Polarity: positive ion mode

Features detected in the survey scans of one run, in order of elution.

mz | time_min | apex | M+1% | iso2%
249.175 | 16.99 | 3.2e1 | - | -
376.319 | 16.99 | 3.0e1 | - | -
294.170 | 16.99 | 2.9e1 | - | -
240.233 | 16.99 | 2.2e1 | - | -
533.461 | 16.99 | 1.7e1 | - | -
336.329 | 16.99 | 1.7e1 | - | -
585.488 | 16.99 | 1.4e1 | - | -
663.656 | 16.99 | 1.4e1 | - | -
584.487 | 16.99 | 9.2e0 | - | -
392.306 | 17.00 | 2.7e1 | - | -
175.150 | 17.01 | 3.6e1 | - | -
191.147 | 17.01 | 1.7e1 | - | -
354.327 | 17.01 | 1.5e1 | - | -
959.552 | 17.01 | 8.1e0 | - | -
259.158 | 17.01 | 7.1e0 | - | -
562.539 | 17.02 | 2.4e1 | - | -
487.372 | 17.03 | 3.1e1 | - | -
540.546 | 17.03 | 1.9e1 | - | -
158.965 | 17.04 | 1.2e1 | - | -
559.486 | 17.04 | 1.2e1 | - | -
746.740 | 17.04 | 9.4e0 | - | -
616.574 | 17.06 | 3.2e1 | - | -
536.507 | 17.06 | 2.7e1 | - | -
672.638 | 17.06 | 2.6e1 | - | -
603.561 | 17.06 | 2.1e1 | - | -
627.543 | 17.06 | 1.2e1 | - | -
509.475 | 17.06 | 1.1e1 | - | -
657.574 | 17.06 | 1.0e1 | - | -
619.588 | 17.07 | 1.8e1 | - | -
414.282 | 17.07 | 1.8e1 | - | -
111.018 | 17.07 | 1.7e1 | - | -
511.503 | 17.07 | 1.1e1 | - | -
570.460 | 17.07 | 2.1e1 | - | -
539.535 | 17.07 | 1.8e1 | - | -
606.595 | 17.08 | 4.3e1 | - | -
578.564 | 17.08 | 3.7e1 | - | -
638.638 | 17.08 | 3.2e1 | - | -
569.573 | 17.08 | 2.1e1 | - | -
714.679 | 17.08 | 1.5e1 | - | -
146.981 | 17.09 | 4.3e1 | - | -
632.605 | 17.09 | 3.6e1 | - | -
576.539 | 17.09 | 3.5e1 | - | -
617.569 | 17.09 | 1.9e1 | - | -
331.207 | 17.09 | 1.5e1 | - | -
552.537 | 17.10 | 3.9e1 | - | -
596.599 | 17.10 | 3.4e1 | - | -
510.484 | 17.10 | 2.8e1 | - | -
676.670 | 17.10 | 2.2e1 | - | -
359.236 | 17.10 | 1.5e1 | - | -
604.577 | 17.11 | 3.9e1 | - | -
660.636 | 17.11 | 3.5e1 | - | -
591.558 | 17.11 | 3.1e1 | - | -
602.547 | 17.11 | 3.1e1 | - | -
536.513 | 17.11 | 2.9e1 | - | -
674.650 | 17.11 | 2.8e1 | - | -
537.520 | 17.11 | 2.4e1 | - | -
597.615 | 17.11 | 1.4e1 | - | -
105.951 | 17.11 | 7.1e0 | - | -
399.305 | 17.12 | 3.3e1 | - | -
441.298 | 17.12 | 2.8e1 | - | -
355.291 | 17.12 | 2.4e1 | - | -
526.523 | 17.12 | 2.3e1 | - | -
149.934 | 17.12 | 1.3e1 | - | -
582.594 | 17.12 | 4.0e1 | - | -
662.644 | 17.12 | 3.7e1 | - | -
548.517 | 17.12 | 2.7e1 | - | -
103.956 | 17.12 | 2.7e1 | - | -
608.599 | 17.13 | 3.9e1 | - | -
588.544 | 17.13 | 2.8e1 | - | -
644.601 | 17.13 | 2.8e1 | - | -
393.299 | 17.13 | 2.2e1 | - | -
579.562 | 17.14 | 3.3e1 | - | -
571.478 | 17.14 | 2.1e1 | - | -
560.526 | 17.14 | 2.0e1 | - | -
654.594 | 17.14 | 1.8e1 | - | -
136.020 | 17.14 | 1.0e1 | - | -
562.531 | 17.15 | 3.8e1 | - | -
686.645 | 17.15 | 2.0e1 | - | -
659.640 | 17.15 | 1.5e1 | - | -
558.504 | 17.15 | 1.2e1 | - | -
443.328 | 17.16 | 3.7e1 | - | -
680.491 | 17.16 | 3.4e1 | - | -
173.086 | 17.16 | 1.4e1 | - | -
609.602 | 17.17 | 3.9e1 | - | -
635.641 | 17.17 | 2.0e1 | - | -
149.028 | 17.17 | 9.1e0 | - | -
715.193 | 17.17 | 8.7e0 | - | -
560.509 | 17.18 | 2.7e1 | - | -
656.605 | 17.18 | 2.0e1 | - | -
552.551 | 17.18 | 3.4e1 | - | -
690.675 | 17.18 | 3.1e1 | 59 | -
574.522 | 17.18 | 3.0e1 | - | -
649.622 | 17.18 | 2.2e1 | - | -
614.530 | 17.19 | 4.2e1 | - | -
576.544 | 17.19 | 2.9e1 | - | -
534.505 | 17.19 | 2.9e1 | - | -
561.504 | 17.19 | 2.7e1 | - | -
629.569 | 17.19 | 2.5e1 | - | -
601.535 | 17.19 | 2.2e1 | - | -
637.646 | 17.19 | 1.9e1 | - | -
663.649 | 17.19 | 1.8e1 | - | -
173.081 | 17.19 | 8.8e0 | - | -
632.608 | 17.20 | 4.3e1 | - | -
146.983 | 17.20 | 4.0e1 | - | -
604.565 | 17.20 | 3.8e1 | - | -
685.203 | 17.20 | 2.7e1 | - | -
589.535 | 17.20 | 2.1e1 | - | -
734.712 | 17.20 | 1.0e1 | - | -
760.796 | 17.20 | 8.1e0 | - | -
553.542 | 17.21 | 2.8e1 | - | -
546.493 | 17.21 | 2.5e1 | - | -
217.107 | 17.21 | 2.5e1 | - | -
567.564 | 17.21 | 2.4e1 | - | -
593.568 | 17.21 | 2.4e1 | - | -
704.697 | 17.21 | 2.2e1 | - | -
587.525 | 17.21 | 2.1e1 | - | -
550.529 | 17.22 | 3.6e1 | - | -
570.466 | 17.22 | 2.6e1 | - | -
638.644 | 17.22 | 2.3e1 | - | -
557.491 | 17.22 | 1.7e1 | - | -
564.544 | 17.23 | 4.3e1 | - | -
684.193 | 17.23 | 3.9e1 | - | -
698.218 | 17.23 | 3.5e1 | - | -
651.654 | 17.23 | 2.3e1 | - | -
686.192 | 17.23 | 1.8e1 | - | -
525.507 | 17.23 | 1.6e1 | - | -
543.475 | 17.23 | 1.0e1 | - | -
579.571 | 17.23 | 3.8e1 | - | -
699.226 | 17.23 | 3.0e1 | - | -
642.589 | 17.23 | 2.4e1 | - | -
647.602 | 17.23 | 2.0e1 | - | -
421.335 | 17.23 | 1.6e1 | - | -
596.611 | 17.24 | 3.6e1 | - | -
700.217 | 17.24 | 1.8e1 | - | -
112.086 | 17.24 | 1.7e1 | - | -
341.263 | 17.24 | 9.4e0 | - | -
413.271 | 17.25 | 3.9e1 | - | -
554.556 | 17.25 | 3.7e1 | - | -
551.531 | 17.25 | 3.0e1 | - | -
763.513 | 17.25 | 1.7e1 | - | -
265.967 | 17.26 | 2.8e1 | - | -
687.639 | 17.26 | 1.2e1 | - | -
217.109 | 17.27 | 3.5e1 | - | -
635.628 | 17.27 | 2.3e1 | - | -
391.285 | 17.27 | 1.9e1 | - | -
523.496 | 17.27 | 1.6e1 | - | -
684.634 | 17.27 | 1.5e1 | - | -
544.486 | 17.27 | 1.1e1 | - | -
480.431 | 17.27 | 9.1e0 | - | -
577.538 | 17.28 | 2.9e1 | - | -
649.650 | 17.28 | 1.7e1 | - | -
620.415 | 17.28 | 1.1e1 | - | -
511.498 | 17.28 | 1.0e1 | - | -
563.532 | 17.29 | 3.2e1 | - | -
690.672 | 17.29 | 2.9e1 | - | -
590.554 | 17.29 | 3.7e1 | - | -
570.593 | 17.29 | 2.2e1 | - | -
588.545 | 17.30 | 2.8e1 | - | -
567.572 | 17.30 | 2.0e1 | - | -
391.291 | 17.30 | 1.9e1 | - | -
170.092 | 17.30 | 1.3e1 | - | -
414.260 | 17.30 | 1.2e1 | - | -
226.954 | 17.31 | 2.8e1 | - | -
520.479 | 17.31 | 1.6e1 | - | -
619.432 | 17.31 | 1.4e1 | - | -
734.707 | 17.31 | 1.3e1 | - | -
355.286 | 17.32 | 4.2e1 | - | -
576.533 | 17.32 | 3.0e1 | - | -
573.504 | 17.32 | 2.3e1 | - | -
111.018 | 17.32 | 1.5e1 | - | -
400.321 | 17.32 | 1.1e1 | - | -
304.977 | 17.32 | 1.0e1 | - | -
190.962 | 17.33 | 5.1e0 | - | -
660.632 | 17.34 | 3.9e1 | - | -
639.630 | 17.34 | 1.5e1 | - | -
622.438 | 17.34 | 1.3e1 | - | -
182.192 | 17.34 | 4.2e1 | - | -
591.547 | 17.34 | 3.4e1 | - | -
593.582 | 17.34 | 2.9e1 | - | -
692.707 | 17.34 | 2.1e1 | - | -
517.456 | 17.34 | 1.1e1 | - | -
173.078 | 17.34 | 9.2e0 | - | -
234.961 | 17.34 | 8.1e0 | - | -
579.556 | 17.35 | 3.1e1 | - | -
554.556 | 17.35 | 3.0e1 | - | -
674.661 | 17.35 | 2.8e1 | - | -
532.468 | 17.35 | 2.4e1 | - | -
612.639 | 17.35 | 1.3e1 | - | -
560.512 | 17.36 | 2.7e1 | - | -
645.621 | 17.36 | 1.6e1 | - | -
157.083 | 17.36 | 9.1e0 | - | -
630.580 | 17.37 | 3.2e1 | - | -
589.530 | 17.37 | 2.5e1 | - | -
129.992 | 17.37 | 2.4e1 | - | -
556.583 | 17.38 | 1.9e1 | - | -
547.500 | 17.38 | 1.3e1 | - | -
352.358 | 17.39 | 3.7e1 | - | -
538.523 | 17.39 | 3.7e1 | - | -
658.628 | 17.39 | 2.7e1 | - | -
183.194 | 17.39 | 9.1e0 | - | -
561.500 | 17.39 | 1.9e1 | - | -
535.497 | 17.39 | 1.9e1 | - | -
504.446 | 17.39 | 1.6e1 | - | -
197.976 | 17.39 | 1.0e1 | - | -
676.662 | 17.40 | 3.3e1 | - | -
548.514 | 17.40 | 3.2e1 | - | -
574.529 | 17.40 | 2.7e1 | - | -
406.331 | 17.40 | 2.1e1 | - | -
102.091 | 17.40 | 2.0e1 | - | -
621.429 | 17.40 | 1.9e1 | - | -
650.645 | 17.41 | 4.3e1 | - | -
182.189 | 17.41 | 3.2e1 | - | -
524.511 | 17.41 | 2.8e1 | - | -
567.563 | 17.41 | 2.7e1 | - | -
105.958 | 17.41 | 1.4e1 | - | -
592.581 | 17.42 | 4.1e1 | - | -
565.541 | 17.42 | 3.0e1 | - | -
229.142 | 17.42 | 2.4e1 | - | -
547.490 | 17.42 | 1.7e1 | - | -
645.602 | 17.42 | 1.6e1 | - | -
147.934 | 17.42 | 1.6e1 | - | -
521.463 | 17.42 | 1.4e1 | - | -
568.580 | 17.43 | 4.1e1 | 37 | -
624.636 | 17.43 | 3.9e1 | - | -
619.596 | 17.43 | 2.6e1 | - | -
693.679 | 17.43 | 1.3e1 | - | -
339.347 | 17.44 | 3.0e1 | - | -
631.597 | 17.44 | 1.7e1 | - | -
226.953 | 17.45 | 3.6e1 | - | -
660.646 | 17.45 | 2.9e1 | - | -
688.653 | 17.45 | 2.6e1 | - | -
575.405 | 17.45 | 2.1e1 | - | -
385.289 | 17.45 | 7.1e0 | - | -
722.742 | 17.45 | 7.1e0 | - | -
648.641 | 17.45 | 3.6e1 | - | -
603.563 | 17.45 | 2.2e1 | - | -
700.677 | 17.45 | 1.5e1 | - | -
732.767 | 17.45 | 1.3e1 | - | -
590.551 | 17.46 | 4.0e1 | - | -
658.527 | 17.46 | 1.3e1 | - | -
746.747 | 17.46 | 8.6e0 | - | -
553.546 | 17.47 | 2.5e1 | - | -
559.492 | 17.47 | 2.1e1 | - | -
587.524 | 17.47 | 2.0e1 | - | -
546.503 | 17.47 | 1.8e1 | - | -
544.485 | 17.47 | 1.5e1 | - | -
111.019 | 17.47 | 1.1e1 | - | -
650.633 | 17.48 | 3.3e1 | - | -
575.514 | 17.48 | 3.0e1 | - | -
686.635 | 17.48 | 2.7e1 | - | -
665.655 | 17.48 | 2.6e1 | - | -
642.578 | 17.48 | 2.4e1 | - | -
147.929 | 17.48 | 1.3e1 | - | -
511.502 | 17.48 | 1.2e1 | - | -
524.514 | 17.49 | 3.2e1 | - | -
588.544 | 17.49 | 2.9e1 | - | -
215.126 | 17.49 | 2.8e1 | - | -
680.696 | 17.49 | 2.2e1 | - | -
629.564 | 17.49 | 1.9e1 | - | -
598.624 | 17.49 | 1.8e1 | - | -
124.090 | 17.49 | 1.5e1 | - | -
671.624 | 17.49 | 1.3e1 | - | -
622.604 | 17.50 | 4.1e1 | - | -
550.526 | 17.50 | 3.9e1 | - | -
632.611 | 17.50 | 3.8e1 | - | -
628.571 | 17.50 | 2.1e1 | - | -
401.933 | 17.50 | 1.0e1 | - | -
466.392 | 17.50 | 5.4e0 | - | -
596.606 | 17.50 | 3.7e1 | - | -
562.527 | 17.50 | 3.3e1 | - | -
630.593 | 17.50 | 3.1e1 | - | -
538.523 | 17.50 | 3.0e1 | - | -
551.532 | 17.50 | 2.9e1 | - | -
528.559 | 17.50 | 1.1e1 | - | -
645.611 | 17.51 | 2.8e1 | - | -
549.511 | 17.52 | 2.2e1 | - | -
112.085 | 17.52 | 2.0e1 | - | -
552.539 | 17.53 | 4.0e1 | - | -
576.555 | 17.53 | 3.6e1 | - | -
413.273 | 17.53 | 3.5e1 | - | -
658.633 | 17.53 | 2.3e1 | - | -
129.992 | 17.53 | 2.2e1 | - | -
675.656 | 17.53 | 2.0e1 | - | -
173.078 | 17.53 | 1.5e1 | - | -
171.150 | 17.53 | 1.1e1 | - | -
505.431 | 17.53 | 7.1e0 | - | -
536.512 | 17.54 | 3.5e1 | - | -
595.583 | 17.54 | 2.8e1 | - | -
547.494 | 17.54 | 1.9e1 | - | -
494.477 | 17.54 | 1.6e1 | - | -
622.619 | 17.55 | 4.4e1 | - | -
602.552 | 17.55 | 3.0e1 | - | -
672.640 | 17.55 | 2.0e1 | - | -
406.334 | 17.55 | 1.8e1 | - | -
355.293 | 17.55 | 1.4e1 | - | -
606.595 | 17.56 | 4.2e1 | - | -
678.668 | 17.56 | 3.5e1 | - | -
702.690 | 17.56 | 2.0e1 | - | -
657.593 | 17.56 | 1.7e1 | - | -
528.540 | 17.56 | 1.2e1 | - | -
493.453 | 17.56 | 1.1e1 | - | -
610.614 | 17.56 | 4.2e1 | - | -
644.616 | 17.56 | 2.6e1 | - | -
523.496 | 17.56 | 1.5e1 | - | -
687.682 | 17.56 | 9.9e0 | - | -
520.483 | 17.57 | 2.1e1 | - | -
339.355 | 17.57 | 1.8e1 | - | -
487.359 | 17.57 | 1.8e1 | - | -
190.899 | 17.57 | 8.1e0 | - | -
674.636 | 17.58 | 2.8e1 | - | -
600.549 | 17.58 | 2.3e1 | - | -
359.243 | 17.58 | 1.4e1 | - | -
639.652 | 17.59 | 1.6e1 | - | -
147.932 | 17.59 | 1.6e1 | - | -
510.506 | 17.60 | 2.7e1 | - | -
692.712 | 17.60 | 2.5e1 | - | -
634.628 | 17.61 | 4.0e1 | - | -
563.534 | 17.61 | 2.1e1 | - | -
518.476 | 17.61 | 1.5e1 | - | -
568.589 | 17.61 | 2.8e1 | - | -
576.538 | 17.62 | 3.5e1 | - | -
607.587 | 17.62 | 3.4e1 | - | -
638.643 | 17.62 | 3.4e1 | - | -
616.563 | 17.62 | 2.9e1 | - | -
129.988 | 17.62 | 2.8e1 | - | -
551.517 | 17.62 | 2.3e1 | - | -
612.550 | 17.62 | 1.8e1 | - | -
538.524 | 17.63 | 3.5e1 | - | -
802.803 | 17.63 | 3.1e1 | - | -
628.564 | 17.63 | 2.3e1 | - | -
559.493 | 17.63 | 1.9e1 | - | -
102.089 | 17.63 | 1.6e1 | - | -
702.862 | 17.64 | 3.3e1 | - | -
537.912 | 17.64 | 2.1e1 | - | -
561.510 | 17.65 | 2.4e1 | - | -
531.449 | 17.65 | 1.3e1 | - | -
719.714 | 17.65 | 1.3e1 | - | -
564.540 | 17.66 | 3.5e1 | - | -
526.534 | 17.66 | 2.6e1 | - | -
537.518 | 17.66 | 2.0e1 | - | -
734.781 | 17.67 | 3.1e1 | - | -
567.547 | 17.67 | 2.7e1 | - | -
666.814 | 17.67 | 2.1e1 | - | -
599.532 | 17.67 | 1.7e1 | - | -
556.590 | 17.67 | 1.5e1 | - | -
552.538 | 17.67 | 3.9e1 | - | -
636.636 | 17.67 | 3.8e1 | - | -
326.879 | 17.67 | 2.7e1 | - | -
250.169 | 17.67 | 1.4e1 | - | -
589.531 | 17.68 | 3.0e1 | - | -
534.489 | 17.68 | 2.4e1 | - | -
542.546 | 17.68 | 2.0e1 | - | -
505.431 | 17.68 | 1.5e1 | - | -
493.458 | 17.68 | 1.1e1 | - | -
544.483 | 17.68 | 1.0e1 | - | -
562.522 | 17.69 | 2.9e1 | - | -
565.538 | 17.69 | 2.8e1 | - | -
602.560 | 17.69 | 2.8e1 | - | -
524.521 | 17.69 | 2.8e1 | - | -
560.511 | 17.69 | 2.6e1 | - | -
675.657 | 17.69 | 2.2e1 | - | -
658.636 | 17.69 | 2.1e1 | - | -
598.827 | 17.69 | 1.0e1 | - | -
575.525 | 17.70 | 3.7e1 | - | -
638.659 | 17.70 | 3.1e1 | - | -
676.668 | 17.70 | 2.8e1 | - | -
647.622 | 17.70 | 2.4e1 | - | -
644.603 | 17.71 | 3.9e1 | - | -
568.579 | 17.71 | 3.5e1 | - | -
660.641 | 17.71 | 3.3e1 | - | -
579.569 | 17.71 | 2.8e1 | - | -
129.990 | 17.71 | 2.7e1 | - | -
533.478 | 17.71 | 2.4e1 | - | -
621.494 | 17.71 | 1.6e1 | - | -
479.438 | 17.71 | 7.1e0 | - | -
197.980 | 17.72 | 1.7e1 | - | -
720.758 | 17.72 | 8.1e0 | - | -
552.549 | 17.72 | 4.2e1 | - | -
630.602 | 17.72 | 3.9e1 | - | -
603.555 | 17.72 | 3.3e1 | - | -
536.521 | 17.72 | 2.6e1 | - | -
547.494 | 17.72 | 2.2e1 | - | -
631.585 | 17.72 | 1.7e1 | - | -
679.607 | 17.72 | 1.1e1 | - | -
596.596 | 17.73 | 4.3e1 | - | -
593.569 | 17.73 | 3.3e1 | - | -
574.526 | 17.73 | 2.6e1 | - | -
561.517 | 17.73 | 2.1e1 | - | -
215.126 | 17.73 | 2.0e1 | - | -
601.545 | 17.74 | 2.7e1 | - | -
609.624 | 17.74 | 2.7e1 | - | -
708.739 | 17.74 | 1.7e1 | - | -
514.523 | 17.74 | 1.4e1 | - | -
748.768 | 17.74 | 1.1e1 | - | -
941.725 | 17.74 | 8.1e0 | - | -
571.488 | 17.75 | 2.6e1 | 51 | -
532.487 | 17.75 | 2.2e1 | - | -
599.513 | 17.75 | 1.7e1 | - | -
339.343 | 17.75 | 1.5e1 | - | -
498.501 | 17.75 | 1.5e1 | - | -
